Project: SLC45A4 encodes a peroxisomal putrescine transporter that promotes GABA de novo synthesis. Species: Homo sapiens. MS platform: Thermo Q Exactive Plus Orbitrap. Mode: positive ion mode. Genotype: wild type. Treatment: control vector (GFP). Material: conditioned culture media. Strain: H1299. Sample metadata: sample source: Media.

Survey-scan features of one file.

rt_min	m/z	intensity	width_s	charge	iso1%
7.06	266.175	4.9e4	31	-	-
7.07	284.814	8.2e4	3	-	-
7.07	591.939	5.3e4	2	-	-
7.12	158.068	4.7e4	40	-	-
7.14	119.086	4.8e4	34	-	-
7.15	347.095	1.9e5	7	-	-
7.15	269.016	1.5e5	27	-	-
7.15	369.077	9.8e4	7	-	-
7.15	177.039	8.8e4	12	-	-
7.15	205.033	6.3e4	21	-	-
7.15	178.023	5.8e4	39	-	-
7.16	180.049	6.5e4	15	-	-
7.17	76.040	9.1e4	12	-	-
7.18	284.814	7.0e4	3	-	-
7.18	284.134	4.7e4	11	-	-
7.19	234.170	1.2e5	43	-	-
7.19	591.938	5.5e4	1	-	-
7.23	182.978	2.5e5	115	-	-
7.23	254.005	1.8e5	29	-	-
7.23	178.986	4.8e4	26	-	-
7.23	230.989	1.3e5	31	-	-
7.23	144.928	4.8e4	8	-	-
7.24	247.034	8.5e4	27	-	-
7.24	249.050	1.4e5	31	-	-
7.25	153.206	4.8e4	7	-	-
7.26	163.983	4.8e4	36	-	-
7.27	287.100	4.9e4	29	-	-
7.27	242.079	2.1e5	122	-	-
7.28	208.935	6.5e4	27	-	-
7.28	203.223	4.8e4	7	-	-
7.30	225.052	1.5e5	119	-	-
7.31	360.151	2.1e5	9	-	-
7.32	207.018	5.4e4	29	-	-
7.34	284.814	5.1e4	4	-	-
7.37	232.023	6.3e4	27	-	-
7.37	264.061	7.9e4	32	-	-
7.37	226.034	5.6e4	29	-	-
7.37	233.005	5.2e4	28	-	-
7.38	244.094	1.8e5	119	-	-
7.38	214.984	5.9e4	20	-	-
7.38	194.998	4.8e4	24	-	-
7.40	145.097	5.1e4	4	-	-
7.44	147.019	1.1e5	3	-	-
7.45	166.054	3.7e5	16	-	-
7.45	131.118	3.5e5	26	-	-
7.45	350.327	5.1e4	104	-	-
7.45	205.143	4.8e4	11	-	-
7.45	276.018	4.7e4	7	-	-
7.46	273.044	5.9e4	19	-	-
7.47	401.208	1.6e5	125	-	-
7.47	310.222	6.3e4	369	-	-
7.47	437.291	5.6e4	26	-	-
7.48	362.226	2.2e5	129	1	17
7.48	227.089	5.5e4	34	-	-
7.48	244.023	5.4e4	11	-	-
7.48	213.023	5.2e4	18	-	-
7.49	288.290	2.2e5	544	-	-
7.49	335.182	8.6e4	52	-	-
7.49	274.274	8.0e4	124	-	-
7.49	459.304	5.4e4	16	-	-
7.49	514.978	5.2e4	9	-	-
7.49	82.053	5.2e4	138	-	-
7.49	308.280	1.2e5	537	-	-
7.49	399.178	8.3e4	19	-	-
7.49	102.075	8.3e4	13	-	-
7.49	393.104	6.9e4	17	-	-
7.49	284.999	5.7e4	17	-	-
7.49	564.360	5.3e4	45	-	-
7.49	502.180	4.7e4	4	-	-
7.50	138.066	5.1e4	108	-	-
7.50	132.054	1.8e5	12	-	-
7.50	192.044	9.2e4	16	-	-
7.50	540.330	5.3e4	11	-	-
7.50	229.203	5.1e4	3	-	-
7.51	207.014	9.2e4	15	-	-
7.51	160.062	5.0e4	92	-	-
7.51	477.162	5.0e4	7	-	-
7.51	154.102	4.9e4	7	-	-
7.52	188.035	1.3e5	13	-	-
7.52	131.047	1.1e5	12	-	-
7.52	420.280	1.1e5	31	-	-
7.52	253.045	9.1e4	23	-	-
7.52	157.050	5.7e4	133	-	-
7.52	267.027	5.7e4	2	-	-
7.52	123.100	5.4e4	3	-	-
7.52	495.135	5.3e4	6	-	-
7.52	179.118	5.1e4	119	-	-
7.52	376.096	5.1e4	5	-	-
7.52	524.162	4.9e4	5	-	-
7.52	152.032	3.5e5	10	-	-
7.52	359.092	2.7e5	10	-	-
7.52	315.128	2.6e5	7	-	-
7.52	437.035	1.7e5	10	-	-
7.52	331.093	6.9e4	12	-	-
7.52	241.148	4.8e4	153	-	-
7.52	680.444	4.7e4	25	-	-
7.53	151.197	2.7e5	23	-	-
7.53	150.179	2.3e5	22	-	-
7.53	129.139	1.7e5	22	-	-
7.53	354.114	1.6e5	9	-	-
7.53	459.017	1.0e5	10	-	-
7.53	270.279	4.8e4	4	-	-
7.53	170.056	9.5e4	9	-	-
7.53	252.096	9.0e4	9	-	-
7.53	505.162	8.6e4	7	-	-
7.53	527.143	6.8e4	9	-	-
7.53	373.043	6.5e4	10	-	-
7.53	252.189	5.8e4	546	-	-
7.53	116.082	5.3e4	13	-	-
7.53	245.045	5.1e4	9	-	-
7.53	264.145	5.0e4	93	-	-
7.54	205.130	2.4e5	10	-	-
7.54	203.223	1.1e5	19	-	-
7.54	438.380	6.5e4	129	-	-
7.54	202.144	6.0e4	47	-	-
7.54	153.103	5.7e4	133	-	-
7.54	402.211	5.6e4	10	-	-
7.54	139.087	5.2e4	105	-	-
7.55	147.021	2.7e5	6	-	-
7.55	293.146	1.0e5	8	-	-
7.55	130.003	1.0e5	8	-	-
7.56	290.966	2.2e5	17	-	-
7.56	172.080	1.0e5	13	-	-
7.56	252.171	8.7e4	15	-	-
7.56	474.986	5.0e4	6	-	-
7.56	539.173	4.8e4	8	-	-
7.57	371.048	1.4e5	10	-	-
7.57	129.066	6.9e4	14	-	-
7.57	380.255	6.2e4	50	-	-
7.57	628.383	5.2e4	10	-	-
7.57	268.984	5.0e4	11	-	-
7.57	159.113	4.8e4	43	-	-
7.57	349.066	8.7e4	9	-	-
7.57	263.017	8.7e4	15	-	-
7.57	378.093	7.2e4	16	-	-
7.58	130.098	1.0e5	13	-	-
7.58	147.133	2.4e5	3	-	-
7.59	205.143	5.1e4	4	-	-
7.59	192.139	4.8e4	41	-	-
7.62	213.160	4.8e4	4	-	-
7.63	140.057	5.9e4	20	-	-
7.63	394.353	4.9e4	28	-	-
7.64	261.131	4.8e4	22	-	-
7.64	333.022	5.0e4	13	-	-
7.67	147.022	1.0e5	2	-	-
7.68	185.081	5.1e4	14	-	-
7.69	155.076	5.0e4	34	-	-
7.70	163.983	5.0e4	7	-	-
7.71	150.014	6.3e4	16	-	-
7.71	111.017	5.2e4	9	-	-
7.74	164.079	5.6e4	138	-	-
7.75	591.938	1.1e5	2	-	-
7.75	574.912	8.7e4	2	-	-
7.75	225.149	6.1e4	11	-	-
7.76	147.135	6.3e4	4	-	-
7.79	150.179	1.7e5	15	-	-
7.79	296.101	5.7e4	88	-	-
7.80	168.077	5.6e4	22	-	-
7.81	151.197	2.0e5	15	-	-
7.82	134.064	1.7e5	22	-	-
7.82	214.984	8.8e4	51	-	-
7.83	217.107	9.1e4	5	-	-
7.84	276.950	7.2e4	23	-	-
7.86	116.035	9.6e4	20	-	-
7.87	87.056	2.7e5	25	-	-
7.87	155.043	3.2e5	16	-	-
7.87	269.016	1.4e5	62	-	-
7.87	208.935	1.0e5	37	-	-
7.87	287.100	5.6e4	48	-	-
7.90	207.018	9.4e4	42	-	-
7.90	194.998	7.1e4	48	-	-
7.96	186.953	5.2e4	66	-	-
7.97	254.005	1.6e5	113	-	-
7.97	217.107	1.1e5	4	-	-
8.00	258.110	2.2e5	8	-	-
8.01	200.968	5.9e4	65	-	-
8.03	284.814	5.0e4	7	-	-
8.03	591.939	8.6e4	3	-	-
8.03	574.912	6.6e4	3	-	-
8.08	232.023	5.2e4	61	-	-
8.11	176.103	6.0e4	14	-	-
8.13	150.179	1.4e5	3	-	-
8.13	151.197	1.8e5	3	-	-
8.14	182.123	1.2e5	13	-	-
8.16	227.068	1.4e5	117	-	-
8.16	591.938	1.0e5	2	-	-
8.16	574.912	7.0e4	1	-	-
8.23	197.968	5.1e4	40	-	-
8.23	338.108	4.9e4	56	-	-
8.25	130.159	1.2e5	398	-	-
8.25	241.116	5.4e4	101	-	-
8.28	172.058	8.1e4	113	-	-
8.28	185.165	5.8e4	152	-	-
8.31	650.397	7.2e4	25	-	-
8.33	672.410	5.3e4	15	-	-
8.34	564.360	4.8e4	85	-	-
8.34	496.305	5.0e4	15	-	-
8.36	606.370	8.5e4	20	-	-
8.36	518.318	8.6e4	27	-	-
8.36	584.357	7.5e4	21	-	-
